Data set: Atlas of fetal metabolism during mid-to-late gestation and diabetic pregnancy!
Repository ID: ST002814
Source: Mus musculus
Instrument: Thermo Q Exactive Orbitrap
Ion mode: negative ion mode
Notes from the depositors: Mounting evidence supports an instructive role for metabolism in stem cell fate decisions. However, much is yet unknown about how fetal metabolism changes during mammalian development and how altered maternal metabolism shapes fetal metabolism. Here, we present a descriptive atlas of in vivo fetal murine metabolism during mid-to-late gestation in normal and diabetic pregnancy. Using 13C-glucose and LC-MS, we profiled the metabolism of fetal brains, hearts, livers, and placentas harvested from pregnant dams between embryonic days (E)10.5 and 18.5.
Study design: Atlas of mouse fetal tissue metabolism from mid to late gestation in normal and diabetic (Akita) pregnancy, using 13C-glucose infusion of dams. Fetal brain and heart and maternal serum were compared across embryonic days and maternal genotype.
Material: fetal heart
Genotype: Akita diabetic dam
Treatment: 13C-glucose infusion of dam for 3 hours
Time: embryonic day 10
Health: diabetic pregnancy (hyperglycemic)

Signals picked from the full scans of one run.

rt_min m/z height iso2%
8.32 174.0152 2.1e5 -
8.32 174.0660 1.9e5 -
8.32 132.0341 1.9e5 -
8.32 174.0318 1.5e5 -
8.32 132.0332 1.4e5 -
8.32 182.9370 1.3e5 -
8.32 174.0464 1.3e5 -
8.32 302.0682 1.2e5 -
8.32 303.0715 9.3e4 -
8.32 132.0705 8.4e4 -
8.32 96.9761 8.3e4 -
8.32 132.0197 7.4e4 -
8.32 132.0427 5.9e4 -
8.32 174.0561 5.7e4 -
8.32 132.0370 5.5e4 -
8.32 178.0533 4.5e4 -
8.32 304.0747 4.1e4 -
8.32 117.0091 3.7e4 -
8.37 159.0287 2.3e5 -
8.37 181.0133 2.3e5 -
8.37 132.0242 2.1e5 -
8.37 131.9886 1.8e5 -
8.37 116.0057 1.2e5 -
8.37 321.0867 9.0e4 -
8.37 132.0356 8.2e4 -
8.37 329.0598 6.2e4 -
8.37 265.0673 5.6e4 -
8.37 448.1329 5.5e4 -
8.37 115.0217 5.4e4 -
8.37 215.0319 5.1e4 -
8.37 184.9335 4.3e4 -
8.37 247.0389 4.2e4 -
8.37 136.0393 3.4e4 -
8.37 105.9346 3.3e4 -
8.37 204.0042 3.1e4 -
8.37 94.9693 2.6e4 -
8.37 213.0775 2.4e4 -
8.42 300.0484 2.3e5 12
8.42 288.0527 2.3e5 -
8.42 132.0110 2.3e5 -
8.42 289.0560 1.4e5 -
8.42 366.0669 1.1e5 -
8.42 132.0682 9.4e4 -
8.42 343.1173 8.6e4 -
8.42 305.9950 7.9e4 -
8.42 337.0775 7.0e4 -
8.42 206.0087 6.0e4 -
8.42 290.0596 6.0e4 -
8.42 384.0775 5.9e4 -
8.42 314.1183 5.7e4 -
8.42 132.0079 5.0e4 -
8.42 374.0852 4.6e4 -
8.42 278.0514 4.2e4 -
8.42 474.1456 4.0e4 -
8.42 344.1207 4.0e4 -
8.42 392.0957 3.3e4 -
8.42 328.0578 3.1e4 -
8.42 137.0231 2.4e4 -
8.48 308.0982 1.8e5 -
8.48 304.0437 1.1e5 -
8.48 273.0378 9.0e4 -
8.48 309.1016 8.7e4 -
8.48 558.0629 8.3e4 -
8.48 310.1048 8.3e4 -
8.48 155.0143 7.7e4 -
8.48 243.0980 7.3e4 -
8.48 191.0093 7.0e4 -
8.48 83.0125 7.0e4 -
8.48 487.0987 6.8e4 -
8.48 186.0396 6.8e4 -
8.48 346.0386 6.5e4 -
8.48 187.9869 6.0e4 -
8.48 147.0090 6.0e4 -
8.48 184.9669 5.9e4 -
8.48 364.0493 5.9e4 -
8.48 306.0497 4.2e4 -
8.48 311.1082 4.0e4 -
8.48 129.0019 3.9e4 -
8.48 284.0383 3.8e4 -
8.48 211.0342 3.7e4 -
8.48 156.0177 3.6e4 -
8.48 146.9814 3.2e4 -
8.48 169.9849 3.1e4 -
8.48 402.1069 2.6e4 -
8.53 274.1042 2.1e5 -
8.53 85.0281 1.9e5 -
8.53 80.9733 1.7e5 -
8.53 99.0074 1.4e5 -
8.53 304.0605 1.2e5 -
8.53 280.1033 1.2e5 -
8.53 364.9842 1.1e5 -
8.53 382.9949 9.7e4 -
8.53 190.9905 7.6e4 -
8.53 190.0133 7.6e4 -
8.53 355.0512 6.9e4 -
8.53 243.0870 6.6e4 -
8.53 224.0228 6.5e4 -
8.53 207.0503 5.7e4 -
8.53 496.0867 5.5e4 -
8.53 191.0457 5.3e4 -
8.53 149.0330 4.9e4 -
8.53 129.0338 4.0e4 -
8.53 260.0231 3.9e4 -
8.53 162.0396 3.8e4 -
8.53 190.9486 3.8e4 -
8.53 293.0123 2.7e4 -
8.53 209.0399 2.4e4 -
8.53 128.9792 2.4e4 -
8.53 117.0394 1.8e4 -
8.59 429.0572 2.7e5 -
8.59 165.0393 2.4e5 -
8.59 363.0330 2.0e5 -
8.59 381.0436 1.5e5 -
8.59 390.9808 1.4e5 -
8.59 372.9701 1.0e5 -
8.59 313.0036 8.0e4 -
8.59 273.0014 7.9e4 -
8.59 291.0120 7.4e4 -
8.59 152.9793 7.1e4 -
8.59 337.0409 6.5e4 -
8.59 365.0476 6.3e4 -
8.59 294.9929 6.2e4 -
8.59 203.0664 5.6e4 -
8.59 213.0009 4.9e4 -
8.59 389.9847 3.8e4 -
8.59 217.0152 2.6e4 -
8.59 187.0137 2.4e4 -
8.59 371.9738 2.4e4 -
8.59 206.0459 2.4e4 -
8.59 224.0822 2.4e4 -
8.59 442.9612 2.3e4 -
8.59 293.9969 1.7e4 -
8.59 420.1180 1.7e4 -
8.59 371.0459 1.6e4 -
8.59 110.0234 1.4e4 -
8.64 427.0527 1.1e5 -
8.64 515.0543 9.3e4 -
8.64 409.0424 8.8e4 -
8.64 393.0940 6.0e4 -
8.64 424.0370 4.0e4 -
8.64 208.0456 3.8e4 -
8.64 337.0551 3.8e4 -
8.64 442.0474 3.3e4 -
8.64 208.9968 3.0e4 -
8.64 468.9580 2.8e4 -
8.64 217.0348 2.7e4 -
8.64 517.1111 2.7e4 -
8.64 209.0083 2.4e4 -
8.64 191.0903 2.3e4 -
8.64 312.0074 2.1e4 -
8.64 415.0757 2.0e4 -
8.64 90.0264 2.0e4 -
8.64 190.9828 1.8e4 -
8.69 611.0896 2.3e5 -
8.69 443.0456 1.7e5 -
8.69 178.0339 1.6e5 -
8.69 817.1091 1.5e5 -
8.69 632.0989 1.5e5 -
8.69 120.9795 1.2e5 -
8.69 112.0391 9.9e4 -
8.69 288.0054 8.2e4 -
8.69 534.0640 7.6e4 -
8.69 839.0908 7.3e4 -
8.69 130.0609 7.0e4 -
8.69 533.0652 6.8e4 -
8.69 326.0379 5.8e4 -
8.69 265.9857 5.0e4 -
8.69 231.9977 4.6e4 -
8.69 304.5398 4.6e4 -
8.69 327.0415 3.3e4 -
8.69 313.0438 3.2e4 -
8.69 222.0073 3.1e4 -
8.69 328.0449 3.0e4 -
8.69 606.1239 2.9e4 -
8.69 182.9795 2.4e4 -
8.69 150.9933 2.2e4 -
8.69 381.2025 1.5e4 -
8.74 613.1385 2.7e5 14
8.74 382.0377 2.4e5 -
8.74 258.0380 1.6e5 -
8.74 628.0556 1.5e5 20
8.74 338.9881 1.3e5 -
8.74 303.5363 1.2e5 -
8.74 182.9553 1.1e5 -
8.74 421.1158 7.1e4 -
8.74 305.5432 7.0e4 -
8.74 229.0824 6.1e4 -
8.74 637.0575 6.0e4 -
8.74 171.0402 5.8e4 -
8.74 397.0380 5.8e4 -
8.74 210.0605 5.5e4 -
8.74 210.0175 5.5e4 -
8.74 616.1487 5.0e4 -
8.74 272.0027 4.2e4 -
8.74 247.9841 3.9e4 -
8.74 184.9523 3.8e4 -
8.74 448.1123 3.7e4 -
8.74 190.9879 3.5e4 -
8.74 345.0095 3.1e4 -
8.74 385.0621 2.6e4 -
8.74 253.9920 2.6e4 -
8.74 202.0713 2.4e4 -
8.74 247.9751 2.2e4 -
8.74 173.0809 1.5e4 -
8.80 149.0355 1.0e5 -
8.80 246.9675 9.0e4 -
8.80 341.9979 8.0e4 -
8.80 190.0172 7.5e4 -
8.80 260.9931 6.3e4 -
8.80 113.0230 6.0e4 -
8.80 157.0131 3.1e4 -
8.80 232.0247 3.0e4 -
8.80 448.0036 2.6e4 -
8.80 190.9716 2.4e4 -
8.80 250.0362 2.2e4 -
8.80 164.0091 2.1e4 -
8.80 466.0007 1.6e4 -
8.80 94.9761 1.4e4 -
8.85 184.9316 4.0e4 -
8.85 324.9450 3.4e4 -
8.85 156.9420 3.3e4 -
8.85 248.0407 3.2e4 -
8.85 189.0506 3.0e4 -
8.90 120.0190 2.3e5 -
8.90 122.0234 2.3e5 -
8.90 351.0469 1.8e5 -
8.90 373.0287 9.9e4 -
8.90 310.0094 7.1e4 -
8.90 294.0826 4.4e4 -
8.90 140.0039 4.2e4 -
8.90 249.0148 3.6e4 -
8.90 331.9912 2.2e4 -
8.96 398.1296 2.3e5 -
8.96 239.0338 1.5e5 -
8.96 123.0187 1.0e5 -
8.96 180.0034 9.4e4 -
8.96 177.0395 9.2e4 -
8.96 208.0242 8.9e4 -
8.96 139.9922 7.9e4 -
8.96 233.0773 7.4e4 -
8.96 140.0297 6.9e4 -
8.96 219.9774 5.9e4 -
8.96 539.1483 5.8e4 -
8.96 140.0050 5.6e4 -
8.96 179.9965 5.2e4 -
8.96 167.9961 4.7e4 -
8.96 172.0241 4.4e4 -
8.96 323.0772 4.3e4 -
8.96 140.0542 4.2e4 -
8.96 350.0493 3.5e4 -
8.96 321.9621 3.2e4 -
8.96 177.9665 2.7e4 -
8.96 241.9594 2.7e4 -
8.96 164.0341 2.7e4 -
8.96 420.1078 2.4e4 -
9.01 102.0264 2.8e5 -
9.01 444.0313 2.2e5 -
9.01 217.9883 2.0e5 -
9.01 347.0391 1.7e5 13
9.01 351.0990 1.6e5 -
9.01 160.0239 1.1e5 -
9.01 182.9555 1.1e5 -
9.01 340.9967 1.1e5 -
9.01 103.0298 9.9e4 -
9.01 201.9853 9.9e4 -
9.01 295.9660 9.8e4 -
9.01 195.9684 9.0e4 -
9.01 223.9934 8.4e4 -
9.01 274.1406 7.0e4 -
9.01 318.9778 7.0e4 -
9.01 266.0878 7.0e4 -
9.01 260.0884 6.2e4 -
9.01 179.9908 6.1e4 -
9.01 324.9943 5.4e4 -
9.01 370.0305 4.2e4 -
9.01 235.9613 3.9e4 -
9.01 141.0077 3.8e4 -
9.01 122.9662 3.5e4 -
9.01 313.9766 3.4e4 -
9.01 334.0773 3.2e4 -
9.01 295.0799 3.1e4 -
9.01 263.9418 2.7e4 -
9.01 201.0509 2.7e4 -
9.01 267.9578 2.6e4 -
9.01 346.0919 2.1e4 -
9.01 154.9461 1.9e4 -
9.01 207.0038 1.6e4 -
9.01 140.9769 1.5e4 -
9.06 167.0087 1.6e5 -
9.06 320.0746 1.5e5 -
9.06 172.9569 1.2e5 -
9.06 140.0280 9.3e4 -
9.06 219.0614 8.9e4 -
9.06 209.0196 8.7e4 -
9.06 179.0089 7.4e4 -
9.06 622.0680 7.1e4 -
9.06 253.0496 5.5e4 -
9.06 145.0323 5.0e4 -
9.06 140.0168 4.5e4 -
9.06 341.0385 2.7e4 -
9.06 234.0281 2.1e4 -
9.06 165.0291 1.8e4 -
9.06 246.0254 1.7e4 -
9.12 138.0184 2.6e5 -
9.12 259.9702 2.6e5 -
9.12 297.9549 1.2e5 -
9.12 194.9960 1.1e5 -
9.12 184.9670 5.6e4 -
9.12 138.9902 5.0e4 -
9.12 205.0344 4.6e4 -
9.12 232.0209 4.6e4 -
9.12 408.1073 4.5e4 -
9.12 302.0642 3.5e4 -
9.12 281.9521 3.3e4 -
9.12 246.0725 3.2e4 -
9.12 275.9355 2.7e4 -
9.12 198.0148 1.9e4 -
9.12 197.0194 1.7e4 -
9.17 322.0439 2.7e5 -
9.17 277.0326 1.9e5 -
9.17 326.9881 1.5e5 -
9.17 357.9469 1.5e5 -
9.17 335.9651 1.4e5 -
9.17 136.0225 1.1e5 -
9.17 167.0008 1.0e5 -
9.17 455.9240 9.3e4 -
9.17 420.0210 6.5e4 -
9.17 245.1024 5.1e4 -
9.17 96.9641 4.5e4 -
9.17 404.0525 4.2e4 -
9.17 224.0192 3.9e4 -
9.17 162.0298 2.6e4 -
9.23 140.9161 2.5e5 -
9.23 288.9963 1.8e5 -
9.23 307.0067 1.5e5 -
9.23 238.8936 1.5e5 -
9.23 220.8830 1.4e5 -
9.23 122.9056 1.1e5 -
9.23 314.8798 9.9e4 -
9.23 364.0657 7.3e4 -
9.23 433.9417 7.3e4 -
9.23 531.9182 6.8e4 -
9.23 336.8710 6.7e4 -
9.23 336.0707 6.3e4 -
9.23 272.9236 5.0e4 -
9.23 185.0267 3.2e4 -
9.23 651.8785 3.2e4 -
9.23 96.9828 3.2e4 -
9.23 154.9971 2.9e4 -
9.23 175.9455 2.1e4 -
9.23 280.0353 2.1e4 -
9.23 416.9652 1.9e4 -
9.28 182.9957 2.6e5 -
9.28 390.8998 2.4e5 -
9.28 262.0321 2.0e5 19
9.28 236.9020 1.2e5 -
9.28 360.0089 1.0e5 -
9.28 198.9170 9.7e4 -
9.28 98.9725 8.2e4 -
9.28 196.9498 8.2e4 -
9.28 363.0190 8.1e4 -
9.28 454.9754 7.4e4 -
9.28 298.0458 7.3e4 -
9.28 432.8557 7.2e4 -
9.28 387.1169 6.0e4 -
9.28 294.9272 5.0e4 -
9.28 318.8601 4.8e4 -
9.28 158.9242 4.5e4 -
9.28 105.0180 4.2e4 -
9.28 255.9123 4.1e4 -
9.28 396.0221 4.0e4 -
9.28 229.0711 3.7e4 -
9.28 409.1449 2.9e4 -
9.28 378.8861 2.6e4 -
9.28 418.0046 2.6e4 -
9.28 457.9855 2.1e4 -
9.28 178.9390 1.7e4 -
9.28 284.9778 1.6e4 -
9.34 133.0299 2.1e5 -
9.34 512.8214 1.7e5 -
9.34 265.0422 1.7e5 -
9.34 133.0080 1.4e5 -
9.34 510.8597 1.1e5 -
9.34 96.9787 1.1e5 -
9.34 133.0183 1.1e5 -
9.34 163.0237 1.0e5 -
9.34 132.9711 9.9e4 -
9.34 414.8450 9.6e4 -
9.34 133.0537 9.3e4 -
9.34 352.8895 9.1e4 -
9.34 534.8032 7.7e4 -
9.34 269.9774 7.6e4 -
9.34 610.7984 7.6e4 -
9.34 203.0664 6.9e4 -
9.34 364.9438 6.9e4 -
9.34 412.8688 6.9e4 -
9.34 236.9919 6.3e4 -
9.34 493.9993 6.0e4 -
9.34 532.8424 6.0e4 -
9.34 232.9017 5.2e4 -
